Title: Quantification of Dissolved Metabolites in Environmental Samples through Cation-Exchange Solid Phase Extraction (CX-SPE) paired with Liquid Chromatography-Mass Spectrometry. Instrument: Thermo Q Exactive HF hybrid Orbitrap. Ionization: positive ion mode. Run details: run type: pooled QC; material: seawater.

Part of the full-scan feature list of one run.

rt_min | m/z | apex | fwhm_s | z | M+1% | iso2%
1.51 | 316.154 | 3.6e4 | 11 | - | - | -
1.51 | 273.112 | 3.4e4 | 11 | - | - | -
1.51 | 303.159 | 3.3e4 | 12 | - | - | -
1.51 | 277.143 | 3.2e4 | 11 | - | - | -
1.51 | 317.138 | 2.9e4 | 10 | - | - | -
1.51 | 310.201 | 2.8e4 | 8 | - | - | -
1.51 | 331.202 | 2.7e4 | 16 | - | - | -
1.51 | 350.196 | 2.7e4 | 9 | - | - | -
1.51 | 346.165 | 2.5e4 | 7 | - | - | -
1.51 | 291.123 | 2.4e4 | 8 | - | - | -
1.53 | 322.051 | 2.1e5 | 7 | 1 | 21 | -
1.53 | 415.211 | 1.9e5 | 14 | 1 | 32 | -
1.53 | 314.175 | 7.1e4 | 11 | - | - | -
1.53 | 269.117 | 6.5e4 | 11 | - | - | -
1.53 | 261.149 | 6.5e4 | 14 | - | - | -
1.53 | 316.191 | 6.3e4 | 11 | - | - | -
1.53 | 239.164 | 5.8e4 | 12 | - | - | -
1.53 | 298.144 | 5.0e4 | 22 | - | - | -
1.53 | 320.186 | 4.9e4 | 25 | - | - | -
1.53 | 271.133 | 4.6e4 | 11 | - | - | -
1.53 | 284.222 | 4.5e4 | 11 | - | - | -
1.53 | 315.159 | 4.3e4 | 11 | - | - | -
1.53 | 263.128 | 4.1e4 | 16 | - | - | -
1.53 | 304.175 | 4.1e4 | 13 | - | - | -
1.53 | 287.128 | 3.7e4 | 11 | - | - | -
1.53 | 287.164 | 3.6e4 | 8 | - | - | -
1.53 | 268.170 | 3.4e4 | 8 | - | - | -
1.53 | 269.175 | 3.1e4 | 9 | - | - | -
1.53 | 322.201 | 3.1e4 | 10 | - | - | -
1.53 | 243.149 | 2.3e4 | 7 | - | - | -
1.54 | 314.211 | 7.4e4 | 12 | - | - | -
1.54 | 259.133 | 6.8e4 | 12 | - | - | -
1.54 | 275.128 | 5.3e4 | 13 | - | - | -
1.54 | 186.222 | 4.0e4 | 91 | - | - | -
1.54 | 264.196 | 3.9e4 | 19 | - | - | -
1.54 | 330.170 | 3.9e4 | 17 | - | - | -
1.54 | 267.102 | 3.6e4 | 8 | - | - | -
1.54 | 282.112 | 3.2e4 | 6 | - | - | -
1.54 | 258.206 | 3.2e4 | 8 | - | - | -
1.54 | 324.217 | 3.2e4 | 8 | - | - | -
1.54 | 334.165 | 3.0e4 | 8 | - | - | -
1.54 | 267.159 | 3.0e4 | 8 | - | - | -
1.54 | 256.191 | 2.9e4 | 8 | - | - | -
1.54 | 253.180 | 2.5e4 | 7 | - | - | -
1.54 | 388.212 | 2.5e4 | 6 | - | - | -
1.56 | 293.196 | 4.5e4 | 11 | - | - | -
1.56 | 299.128 | 3.9e4 | 12 | - | - | -
1.56 | 286.201 | 3.6e4 | 13 | - | - | -
1.56 | 251.127 | 3.4e4 | 9 | - | - | -
1.56 | 251.164 | 3.4e4 | 14 | - | - | -
1.56 | 189.127 | 3.2e4 | 9 | - | - | -
1.56 | 305.175 | 3.0e4 | 10 | - | - | -
1.57 | 244.191 | 1.8e5 | 17 | - | - | -
1.57 | 327.207 | 9.7e4 | 13 | - | - | -
1.57 | 217.122 | 8.5e4 | 11 | - | - | -
1.57 | 302.175 | 8.4e4 | 12 | - | - | -
1.57 | 205.086 | 7.1e4 | 8 | - | - | -
1.57 | 286.180 | 6.9e4 | 11 | - | - | -
1.57 | 251.107 | 6.8e4 | 10 | - | - | -
1.57 | 246.170 | 6.4e4 | 9 | - | - | -
1.57 | 235.133 | 5.4e4 | 16 | - | - | -
1.57 | 171.138 | 5.1e4 | 8 | - | - | -
1.57 | 261.112 | 4.9e4 | 14 | - | - | -
1.57 | 247.165 | 4.7e4 | 10 | - | - | -
1.57 | 186.185 | 4.6e4 | 27 | - | - | -
1.57 | 223.112 | 4.6e4 | 4 | - | - | -
1.57 | 221.154 | 4.3e4 | 12 | - | - | -
1.57 | 292.154 | 4.1e4 | 36 | - | - | -
1.57 | 425.178 | 3.8e4 | 44 | - | - | -
1.57 | 229.123 | 3.7e4 | 6 | - | - | -
1.57 | 275.164 | 3.5e4 | 12 | - | - | -
1.57 | 229.199 | 3.5e4 | 10 | - | - | -
1.57 | 348.181 | 3.2e4 | 13 | - | - | -
1.57 | 105.074 | 2.9e4 | 74 | - | - | -
1.57 | 279.180 | 2.8e4 | 4 | - | - | -
1.57 | 208.154 | 2.7e4 | 4 | - | - | -
1.57 | 316.212 | 2.7e4 | 6 | - | - | -
1.59 | 101.060 | 2.1e5 | 11 | - | - | -
1.59 | 191.128 | 1.2e5 | 9 | - | - | -
1.59 | 206.154 | 9.4e4 | 15 | - | - | -
1.59 | 195.138 | 8.4e4 | 17 | - | - | -
1.59 | 249.112 | 7.9e4 | 8 | - | - | -
1.59 | 245.117 | 6.8e4 | 10 | - | - | -
1.59 | 274.144 | 5.3e4 | 20 | - | - | -
1.59 | 279.159 | 4.5e4 | 13 | - | - | -
1.59 | 207.138 | 4.5e4 | 14 | - | - | -
1.59 | 290.175 | 4.0e4 | 24 | - | - | -
1.59 | 253.122 | 3.9e4 | 11 | - | - | -
1.59 | 257.117 | 3.9e4 | 12 | - | - | -
1.59 | 213.148 | 3.5e4 | 7 | - | - | -
1.59 | 291.159 | 3.2e4 | 8 | - | - | -
1.59 | 259.148 | 2.8e4 | 7 | - | - | -
1.60 | 239.128 | 1.7e5 | 12 | - | - | -
1.60 | 239.110 | 6.9e4 | 15 | - | - | -
1.60 | 288.159 | 5.6e4 | 15 | - | - | -
1.60 | 157.122 | 4.6e4 | 8 | - | - | -
1.60 | 185.154 | 4.4e4 | 9 | - | - | -
1.60 | 284.186 | 4.4e4 | 19 | - | - | -
1.60 | 308.222 | 3.6e4 | 19 | - | - | -
1.60 | 324.238 | 3.4e4 | 7 | - | - | -
1.60 | 279.171 | 3.3e4 | 4 | - | - | -
1.60 | 211.169 | 3.3e4 | 16 | - | - | -
1.60 | 278.212 | 2.9e4 | 7 | - | - | -
1.62 | 322.122 | 8.4e4 | 6 | - | - | -
1.62 | 235.154 | 7.6e4 | 8 | - | - | -
1.62 | 326.254 | 5.9e4 | 15 | - | - | -
1.62 | 241.131 | 5.5e4 | 6 | - | - | -
1.62 | 245.186 | 3.6e4 | 5 | - | - | -
1.63 | 158.154 | 1.9e5 | 12 | - | - | -
1.63 | 155.047 | 1.9e5 | 8 | - | - | -
1.63 | 140.011 | 1.6e5 | 9 | - | - | -
1.63 | 233.154 | 1.2e5 | 15 | - | - | -
1.63 | 127.016 | 9.1e4 | 7 | - | - | -
1.63 | 225.148 | 6.1e4 | 15 | - | - | -
1.63 | 227.128 | 5.8e4 | 13 | - | - | -
1.63 | 227.107 | 4.9e4 | 9 | - | - | -
1.65 | 309.227 | 1.9e5 | 13 | - | - | -
1.65 | 230.175 | 1.2e5 | 8 | - | - | -
1.65 | 181.122 | 9.8e4 | 13 | - | - | -
1.65 | 105.034 | 9.2e4 | 13 | - | - | -
1.65 | 219.138 | 9.0e4 | 13 | - | - | -
1.65 | 203.107 | 8.4e4 | 13 | - | - | -
1.65 | 342.080 | 8.3e4 | 7 | - | - | -
1.65 | 172.170 | 6.9e4 | 11 | - | - | -
1.65 | 193.122 | 6.5e4 | 13 | - | - | -
1.65 | 95.050 | 6.1e4 | 28 | - | - | -
1.65 | 202.144 | 6.0e4 | 10 | - | - | -
1.65 | 191.164 | 5.9e4 | 9 | - | - | -
1.65 | 209.117 | 4.9e4 | 14 | - | - | -
1.65 | 221.138 | 4.2e4 | 7 | - | - | -
1.65 | 139.112 | 4.0e4 | 9 | - | - | -
1.65 | 197.154 | 3.4e4 | 8 | - | - | -
1.65 | 245.096 | 3.1e4 | 4 | - | - | -
1.65 | 304.154 | 3.1e4 | 11 | - | - | -
1.66 | 113.060 | 1.6e5 | 10 | - | - | -
1.66 | 224.186 | 1.5e5 | 9 | - | - | -
1.66 | 235.075 | 8.5e4 | 7 | - | - | -
1.66 | 171.102 | 6.7e4 | 8 | - | - | -
1.66 | 313.142 | 6.3e4 | 20 | - | - | -
1.66 | 105.070 | 6.2e4 | 33 | - | - | -
1.66 | 188.128 | 5.2e4 | 9 | - | - | -
1.66 | 183.138 | 4.9e4 | 11 | - | - | -
1.66 | 219.123 | 4.7e4 | 7 | - | - | -
1.66 | 175.112 | 4.1e4 | 12 | - | - | -
1.66 | 274.165 | 3.8e4 | 5 | - | - | -
1.66 | 135.102 | 3.1e4 | 8 | - | - | -
1.66 | 99.044 | 2.4e4 | 6 | - | - | -
1.68 | 174.112 | 1.4e5 | 8 | - | - | -
1.68 | 225.095 | 7.4e4 | 12 | - | - | -
1.68 | 253.086 | 6.8e4 | 12 | - | - | -
1.68 | 111.081 | 5.6e4 | 34 | - | - | -
1.68 | 236.149 | 5.1e4 | 6 | - | - | -
1.68 | 215.106 | 4.1e4 | 8 | - | - | -
1.70 | 173.081 | 9.4e4 | 9 | - | - | -
1.70 | 234.134 | 8.3e4 | 10 | - | - | -
1.70 | 169.086 | 6.3e4 | 17 | - | - | -
1.70 | 302.244 | 5.1e4 | 14 | - | - | -
1.70 | 252.217 | 4.0e4 | 7 | - | - | -
1.71 | 83.086 | 2.3e5 | 7 | - | - | -
1.71 | 224.201 | 1.2e5 | 13 | - | - | -
1.71 | 123.081 | 1.0e5 | 25 | - | - | -
1.71 | 192.138 | 1.0e5 | 25 | - | - | -
1.71 | 564.359 | 1.0e5 | 15 | - | - | -
1.71 | 115.076 | 9.2e4 | 15 | - | - | -
1.71 | 264.160 | 7.9e4 | 31 | - | - | -
1.71 | 97.065 | 7.6e4 | 44 | - | - | -
1.71 | 509.432 | 7.3e4 | 16 | - | - | -
1.71 | 195.102 | 7.2e4 | 14 | - | - | -
1.71 | 294.207 | 7.2e4 | 24 | - | - | -
1.71 | 250.180 | 7.0e4 | 24 | - | - | -
1.71 | 246.149 | 7.0e4 | 22 | - | - | -
1.71 | 248.165 | 6.7e4 | 18 | - | - | -
1.71 | 169.122 | 6.4e4 | 8 | - | - | -
1.71 | 148.097 | 6.3e4 | 5 | - | - | -
1.71 | 318.170 | 6.1e4 | 39 | - | - | -
1.71 | 244.133 | 6.0e4 | 29 | - | - | -
1.71 | 296.243 | 5.8e4 | 7 | - | - | -
1.71 | 221.117 | 5.5e4 | 12 | - | - | -
1.71 | 228.232 | 5.4e4 | 119 | - | - | -
1.71 | 278.175 | 5.1e4 | 27 | - | - | -
1.71 | 302.139 | 5.0e4 | 25 | - | - | -
1.71 | 345.169 | 4.8e4 | 8 | - | - | -
1.71 | 223.116 | 4.8e4 | 8 | - | - | -
1.71 | 150.128 | 4.4e4 | 15 | - | - | -
1.71 | 229.144 | 4.2e4 | 10 | - | - | -
1.71 | 93.070 | 4.1e4 | 23 | - | - | -
1.71 | 353.207 | 3.9e4 | 49 | - | - | -
1.71 | 240.181 | 3.5e4 | 7 | - | - | -
1.71 | 286.144 | 3.2e4 | 21 | - | - | -
1.73 | 208.191 | 2.0e5 | 6 | - | - | -
1.73 | 240.196 | 1.7e5 | 13 | - | - | -
1.73 | 167.107 | 1.6e5 | 11 | - | - | -
1.73 | 225.196 | 1.5e5 | 16 | - | - | -
1.73 | 205.122 | 1.4e5 | 9 | - | - | -
1.73 | 257.234 | 1.2e5 | 13 | - | - | -
1.73 | 211.097 | 1.1e5 | 8 | - | - | -
1.73 | 197.100 | 1.0e5 | 8 | - | - | -
1.73 | 226.144 | 9.9e4 | 36 | - | - | -
1.73 | 250.144 | 9.9e4 | 18 | - | - | -
1.73 | 266.175 | 9.5e4 | 15 | - | - | -
